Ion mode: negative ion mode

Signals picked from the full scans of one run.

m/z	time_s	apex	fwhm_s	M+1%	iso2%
887.682	1063	2.1e2	11	-	-
1147.880	1063	1.9e2	18	-	-
1136.876	1063	1.7e2	37	45	-
917.679	1063	1.3e2	9	57	-
719.479	1064	1.7e2	6	52	-
805.619	1064	1.0e2	4	-	-
1093.852	1064	1.0e2	5	-	-
1196.891	1064	8.7e1	12	-	-
697.490	1065	2.6e3	6	51	15
916.677	1065	2.0e2	11	-	-
1108.884	1065	9.4e1	5	-	-
1064.797	1065	8.7e1	16	-	-
797.421	1065	1.9e2	5	56	-
901.695	1065	1.4e2	6	-	-
613.438	1066	2.5e2	6	50	19
1049.805	1066	1.8e2	22	76	-
1048.798	1067	1.4e2	5	-	-
985.808	1067	1.4e2	17	-	-
952.791	1067	1.2e2	20	-	-
871.671	1067	1.2e2	7	-	-
684.519	1067	1.1e2	2	-	-
192.933	1069	2.9e2	2	-	-
145.936	1069	2.4e2	3	-	-
613.709	1069	2.3e2	3	-	-
582.720	1069	2.0e2	3	-	-
734.606	1069	1.8e2	2	-	-
802.585	1069	1.7e2	3	-	-
344.863	1069	1.7e2	4	-	-
494.785	1069	1.6e2	2	-	-
461.796	1069	1.6e2	4	-	-
724.629	1069	1.5e2	3	-	-
909.523	1069	1.3e2	2	-	-
498.785	1069	1.3e2	2	-	-
982.582	1069	9.9e1	2	-	-
799.579	1069	9.4e1	3	-	-
190.931	1070	6.7e2	3	-	-
146.941	1070	3.7e2	4	-	-
611.716	1070	2.8e2	3	-	-
765.597	1070	2.0e2	2	-	-
421.802	1070	1.9e2	4	-	-
